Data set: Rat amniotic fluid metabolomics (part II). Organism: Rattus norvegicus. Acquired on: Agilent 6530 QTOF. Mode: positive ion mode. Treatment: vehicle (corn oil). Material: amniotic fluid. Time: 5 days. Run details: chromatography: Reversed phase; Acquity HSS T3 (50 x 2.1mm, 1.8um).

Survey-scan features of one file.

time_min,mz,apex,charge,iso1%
22.19,309.237,1.5e4,-,-
22.21,305.245,2.7e4,1,22
22.22,357.240,1.3e4,1,23
22.23,592.334,1.4e4,-,-
22.24,570.349,1.6e4,1,36
22.24,309.624,1.4e4,2,32
22.25,267.648,5.7e5,2,26
22.25,276.634,3.6e4,2,31
22.25,765.984,1.6e4,2,81
22.25,275.634,1.6e4,2,34
22.26,496.341,1.4e6,1,27
22.26,518.323,7.4e5,1,27
22.26,515.313,2.7e5,2,54
22.26,762.978,6.7e4,2,84
22.26,991.672,6.4e4,1,52
22.26,524.301,3.9e4,2,56
22.26,580.293,3.9e4,1,31
22.26,104.107,3.7e4,1,7
22.26,297.148,3.2e4,2,30
22.26,526.303,3.0e4,2,51
22.26,277.633,1.6e4,2,33
22.26,356.527,1.5e4,3,56
22.26,534.293,1.5e4,1,54
22.26,521.636,1.4e4,3,72
22.26,298.146,1.3e4,2,35
22.26,269.644,1.3e4,2,29
22.26,599.440,1.3e4,-,-
22.27,454.294,3.6e4,1,23
22.27,528.317,2.3e4,2,41
22.27,494.290,2.0e4,2,48
22.28,522.355,5.9e4,-,-
22.28,246.624,1.7e4,2,26
22.28,544.337,4.4e4,1,30
22.28,280.656,2.8e4,2,33
22.28,297.240,1.9e4,-,-
22.29,568.337,4.5e4,1,31
22.29,546.355,3.9e4,1,31
22.30,285.290,1.3e4,-,-
22.31,341.266,3.0e4,1,21
22.31,351.252,1.3e4,-,-
22.32,483.380,1.6e4,1,34
22.32,321.241,1.5e4,-,-
22.32,357.240,1.4e4,1,27
22.33,376.319,6.1e4,1,25
22.33,385.293,3.5e4,1,23
22.33,304.656,2.3e4,-,-
22.33,309.239,2.1e4,1,23
22.33,592.338,1.3e4,1,36
22.34,528.312,2.1e4,1,34
22.34,283.633,1.7e4,2,34
22.35,374.304,7.7e4,1,24
22.35,429.320,3.5e4,1,26
22.36,473.346,2.8e4,1,30
22.37,568.338,4.5e4,1,32
22.37,292.655,3.3e4,2,33
22.38,546.352,6.4e4,-,-
22.38,517.372,2.3e4,-,-
22.38,104.107,2.2e4,1,6
22.38,553.326,1.4e4,2,56
22.38,544.339,5.5e5,1,28
22.38,522.357,4.9e5,1,28
22.38,280.656,3.0e5,2,28
22.38,541.328,6.6e4,2,57
22.38,289.642,3.2e4,2,30
22.38,606.309,2.1e4,1,34
22.38,561.394,1.8e4,-,-
22.38,520.307,1.6e4,2,57
22.38,605.423,1.4e4,-,-
22.38,290.640,1.4e4,2,43
22.38,288.641,1.4e4,-,-
22.39,480.309,4.1e4,-,-
22.39,259.632,2.7e4,2,30
22.43,302.246,2.4e4,-,-
22.44,308.191,1.3e5,-,-
22.44,367.190,8.3e4,1,21
22.44,267.164,7.8e4,1,16
22.44,309.201,2.6e4,-,-
22.44,495.372,1.9e4,-,-
22.44,326.167,1.8e4,-,-
22.44,154.599,1.7e4,-,-
22.44,313.171,1.6e4,1,20
22.45,594.353,2.1e4,1,37
22.45,307.236,1.2e4,-,-
22.46,401.267,1.2e5,1,26
22.46,305.663,2.2e4,2,36
22.46,572.371,1.9e4,1,38
22.46,530.325,1.9e4,-,-
22.46,438.299,1.7e4,-,-
22.46,284.640,1.6e4,2,44
22.46,238.627,1.2e4,-,-
22.47,377.267,8.7e4,1,22
22.48,256.264,2.8e4,1,17
22.48,278.246,2.1e4,-,-
22.50,351.252,4.7e4,1,23
22.51,260.658,1.6e4,2,35
22.51,482.362,1.5e4,1,35
22.52,378.333,2.3e4,-,-
22.53,305.245,3.2e4,1,22
22.53,311.255,2.9e4,1,19
22.55,355.282,3.8e4,1,22
22.55,337.269,3.1e4,1,22
22.56,399.309,4.9e4,1,23
22.56,281.663,2.8e4,2,33
22.56,524.372,2.6e4,1,33
22.56,546.355,1.9e4,1,33
22.57,443.335,4.6e4,1,25
22.57,293.180,3.3e4,1,18
22.57,352.181,1.4e4,-,-
22.57,334.208,1.3e4,-,-
22.58,487.361,4.1e4,1,31
22.58,481.365,2.1e4,-,-
22.58,313.321,5.1e4,1,23
22.58,531.386,3.6e4,1,31
22.58,575.413,2.8e4,-,-
22.59,619.439,2.3e4,-,-
22.59,663.464,1.8e4,1,36
22.59,707.491,1.2e4,1,40
22.60,304.262,1.9e5,1,22
22.60,282.279,1.1e5,1,20
22.60,353.266,9.0e4,1,20
22.60,160.617,1.8e4,2,25
22.60,322.207,1.4e4,-,-
22.60,185.117,1.4e4,2,16
22.60,366.235,1.2e4,-,-
22.61,269.227,4.4e4,1,23
22.61,286.229,2.6e4,-,-
22.61,287.235,1.5e4,1,19
22.63,376.320,5.7e4,1,25
22.65,546.354,4.5e5,1,27
22.65,524.372,2.9e5,1,28
22.65,281.663,1.8e5,2,30
22.65,482.325,4.2e4,1,28
22.65,543.345,4.0e4,2,60
22.65,260.640,2.8e4,2,31
22.65,290.649,1.6e4,2,34
22.65,608.326,1.4e4,1,42
22.65,522.324,1.4e4,2,64
22.65,504.309,1.3e4,1,32
22.67,445.782,8.2e4,2,54
22.68,367.195,1.9e5,1,23
22.68,329.247,1.8e5,1,23
22.68,385.168,6.9e4,1,22
22.68,695.435,4.2e4,1,45
22.68,184.100,2.7e4,2,29
22.68,550.628,1.3e4,1,43
22.68,373.212,4.1e4,1,26
22.68,671.435,2.7e4,1,47
22.69,379.282,1.5e5,1,23
22.69,343.195,9.1e4,1,22
22.69,305.249,7.3e4,1,20
22.69,361.169,3.5e4,-,-
22.69,172.100,2.2e4,2,26
22.69,335.257,2.0e4,1,27
22.69,647.437,1.7e4,1,54
22.69,363.167,1.5e4,1,26
22.70,623.433,1.3e4,1,36
22.71,319.195,8.9e4,-,-
22.71,337.168,3.9e4,1,20
22.71,160.101,1.5e4,-,-
22.71,309.239,1.4e4,-,-
22.73,325.270,3.2e4,1,20
22.73,337.269,1.6e4,-,-
22.73,481.365,1.4e4,-,-
22.74,429.299,1.4e4,1,27
22.75,413.324,5.2e4,1,24
22.76,457.348,5.8e4,1,26
22.76,501.377,4.6e4,1,30
22.76,545.404,4.2e4,1,31
22.76,589.429,3.4e4,1,34
22.76,633.456,2.7e4,1,38
22.76,677.481,2.1e4,1,44
22.76,206.632,1.5e4,2,34
22.76,721.507,1.4e4,1,43
22.81,406.327,1.5e4,-,-
22.83,354.198,3.1e4,-,-
22.83,301.212,2.9e4,-,-
22.83,573.417,1.7e4,1,35
22.83,635.392,1.3e4,1,40
22.83,336.222,2.4e5,1,19
22.83,295.195,2.1e5,1,17
22.83,395.221,1.4e5,1,22
22.83,551.435,6.4e4,1,36
22.83,168.614,3.1e4,2,22
22.83,845.621,2.3e4,1,59
22.83,341.202,2.1e4,1,21
22.83,356.191,1.3e4,-,-
22.83,379.220,1.3e4,1,40
22.84,408.309,1.8e5,1,23
22.84,369.211,3.4e4,1,27
22.84,221.174,2.7e4,-,-
22.84,250.178,2.5e4,1,14
22.84,284.295,2.3e4,1,22
22.84,228.195,2.1e4,1,15
22.84,306.276,2.1e4,-,-
22.84,331.263,1.3e4,-,-
22.84,362.302,1.3e4,-,-
22.84,375.229,1.3e4,1,26
22.85,356.292,2.3e4,1,31
22.88,341.354,8.4e4,1,23
22.88,365.269,7.4e4,1,23
22.89,363.335,1.2e5,1,23
22.90,735.524,1.5e4,1,47
22.91,321.211,1.4e5,1,18
22.91,380.211,7.2e4,1,23
22.91,603.453,5.1e4,1,36
22.91,362.237,3.7e4,-,-
22.91,647.472,2.8e4,1,51
22.91,339.286,2.4e4,1,23
22.91,691.497,2.1e4,1,39
22.92,332.293,1.6e5,1,21
22.92,310.311,7.0e4,1,22
22.92,471.365,4.7e4,1,30
22.92,427.340,4.5e4,1,27
22.92,515.392,4.4e4,1,30
22.92,381.297,4.3e4,1,30
22.92,559.418,3.8e4,1,32
22.92,383.313,3.8e4,1,21
22.92,327.229,1.3e4,1,25
22.93,563.266,5.2e4,1,39
22.94,389.200,2.1e4,1,23
22.94,186.117,1.5e4,2,26
22.95,371.226,3.6e4,1,27
22.95,409.239,1.3e4,1,29
22.97,671.574,3.5e4,1,51
22.98,213.640,1.9e4,1,11
22.99,309.211,1.3e4,-,-
23.01,358.309,1.9e5,1,24
23.01,336.326,3.9e4,-,-
23.03,269.247,1.6e4,1,18
23.04,101.965,1.3e4,-,-
23.07,365.246,2.5e5,1,25
23.07,343.264,1.3e5,1,24
23.07,191.109,1.3e5,2,24
23.07,362.238,3.2e4,2,49
23.07,360.294,2.7e4,1,26
23.07,397.241,1.2e4,1,26
23.08,413.267,3.3e5,1,25
23.08,391.285,1.9e4,1,30
23.08,436.342,1.3e4,1,35
23.09,350.237,1.9e4,2,45
23.10,393.298,5.3e4,1,24
23.11,319.264,4.5e5,1,21
23.11,179.109,2.5e5,2,23
23.11,338.237,1.2e5,2,45
23.11,341.245,5.8e4,1,24
23.11,287.237,3.0e4,1,23
23.11,369.352,1.9e4,1,33
23.13,326.237,1.7e4,2,37
23.14,167.109,7.1e4,2,19
23.14,295.263,2.5e4,-,-
23.14,187.622,2.2e4,2,27
23.16,391.365,2.5e4,1,26
23.16,483.347,1.4e4,1,34
23.18,323.227,1.5e5,1,19
23.18,423.253,1.3e5,1,24
23.18,364.253,1.2e5,1,24
23.18,607.497,3.4e4,1,36
23.18,382.228,2.8e4,1,27
23.18,329.243,2.7e4,-,-
23.18,182.630,2.6e4,2,24
23.18,334.308,1.3e4,-,-
23.18,407.254,1.6e4,1,42
23.19,881.757,1.7e4,1,61
23.23,583.255,6.2e4,1,45
23.23,645.292,5.2e4,1,42
23.23,613.266,2.8e4,1,44
23.23,360.324,1.9e6,1,26
23.23,338.342,8.8e5,1,24
23.23,675.677,3.3e5,1,49
23.23,422.295,8.7e4,1,27
23.23,357.315,4.4e4,2,51
23.23,759.628,3.8e4,1,50
23.23,394.262,3.4e4,1,32
23.23,697.657,2.9e4,1,50
23.23,525.981,1.6e4,2,71
23.23,863.314,1.2e4,2,127
23.24,188.648,9.9e4,2,24
23.24,209.162,3.9e4,2,28
23.24,433.265,2.1e4,1,36
23.24,440.267,1.3e4,-,-
23.26,383.399,1.7e4,1,28
23.26,369.382,1.4e4,-,-
23.28,367.261,3.0e4,1,23
23.28,192.117,1.8e4,2,30
23.28,345.279,1.6e4,1,25
23.33,175.622,6.8e4,2,21
23.33,369.353,2.0e4,1,34
23.33,155.110,1.8e4,2,23
23.33,463.355,1.2e4,1,37
23.36,180.117,1.3e4,2,27
23.38,441.300,2.4e4,1,30
23.43,168.117,3.7e4,2,23
23.43,188.632,3.4e4,2,23
23.43,297.280,1.6e4,1,21
23.45,193.125,1.4e4,2,27
23.48,397.417,3.6e4,1,29
23.48,419.399,3.5e4,1,28
23.49,184.986,8.8e4,1,7
23.49,142.991,1.2e4,-,-
23.53,485.361,3.1e4,1,30
23.55,186.981,3.5e4,-,-
23.56,671.574,4.1e4,1,49
23.58,362.340,6.3e4,1,24
23.58,340.358,3.0e4,1,27
23.60,357.249,1.4e4,2,39
23.63,388.356,9.4e4,1,26
23.63,366.374,2.2e4,1,31
23.71,370.257,4.5e4,2,46
23.71,701.559,2.8e4,1,41
23.71,723.541,1.8e4,1,46
23.73,469.335,1.3e4,1,34
23.75,853.725,1.3e4,1,62
23.81,379.262,1.4e4,2,49
23.82,469.366,2.4e5,1,33
23.82,429.373,2.2e4,1,33
23.82,915.740,1.3e4,1,69
23.83,189.638,2.4e4,2,25
23.86,553.391,2.2e4,1,36
23.88,722.555,5.6e4,1,44
23.91,425.447,1.7e4,1,31
23.91,447.428,1.5e4,1,28
23.95,881.757,3.0e4,1,59
23.97,695.574,1.4e4,1,52
24.00,778.534,1.3e4,1,54
24.02,723.548,1.9e4,-,-
24.03,725.559,3.6e5,1,44
24.03,703.577,2.2e5,1,43
24.03,371.266,2.2e5,2,43
24.03,722.547,4.0e4,2,88
24.03,787.528,2.2e4,1,49
24.03,400.765,2.1e4,2,51
24.03,380.252,1.5e4,2,45
24.03,793.545,1.4e4,1,45
24.03,756.546,1.3e4,2,68
24.03,413.242,1.9e4,2,47
24.05,852.551,2.3e4,1,53
24.10,728.523,1.3e5,1,40
24.10,372.748,6.2e4,2,43
24.10,828.553,2.3e4,1,53
24.11,706.540,6.1e4,1,43
24.15,881.758,2.7e4,1,62
24.16,671.575,2.9e4,1,50
24.17,695.575,2.1e4,1,53
24.17,384.273,1.4e4,2,49
24.22,385.755,7.4e4,2,45
24.22,822.526,1.4e4,1,46
24.23,754.538,1.8e5,1,43
24.23,732.556,7.9e4,1,45
24.24,727.574,5.4e4,1,45
24.24,372.273,3.5e4,-,-
24.24,705.592,2.9e4,-,-
24.28,828.554,8.6e4,1,50
24.28,422.763,2.7e4,2,57
24.28,807.571,2.0e4,1,33
24.33,872.539,1.6e4,1,49
24.33,862.509,1.3e4,1,50
24.34,804.554,3.2e5,1,49
24.34,782.571,2.1e5,1,47
24.34,410.763,1.2e5,2,47
24.34,801.541,1.9e4,2,101
24.34,805.048,1.7e4,-,-
24.34,866.522,1.4e4,1,46
24.35,478.331,1.7e4,1,28
24.38,560.503,1.7e4,1,43
24.39,780.554,2.2e5,1,46
24.39,758.571,1.2e5,1,46
24.40,398.762,7.7e4,2,54
24.40,848.539,1.3e4,1,53
24.47,830.568,7.8e4,1,49
24.47,808.585,4.1e4,1,51
24.47,423.770,3.1e4,2,52
24.51,430.381,4.3e4,-,-
24.51,452.364,3.9e4,1,34
24.51,429.374,3.0e4,-,-
24.51,431.387,2.3e4,1,24
24.52,748.529,2.3e4,1,50
24.53,393.742,1.7e4,2,44
24.59,753.589,1.5e5,1,44
24.59,806.567,8.0e4,1,47
24.59,731.607,5.8e4,1,47
24.59,385.280,5.8e4,2,46
24.59,411.769,2.6e4,2,49
24.60,369.353,1.3e5,1,29
24.60,695.575,6.7e4,1,52
24.60,671.575,5.9e4,1,50
24.60,784.585,3.6e4,1,53
24.60,562.518,2.4e4,1,39
24.60,740.557,2.1e4,1,50
24.60,423.770,1.9e4,2,57
24.60,827.709,1.6e4,1,55
24.61,724.529,5.0e4,1,46
24.61,381.741,4.1e4,2,48
24.61,788.556,3.8e4,1,59
24.61,881.756,3.2e4,1,59
24.61,766.569,1.9e4,1,53
24.61,746.514,1.5e4,-,-
24.67,753.554,1.6e4,-,-
24.67,818.537,1.3e4,1,51
24.68,756.554,3.2e5,1,45
24.68,734.571,1.5e5,1,42
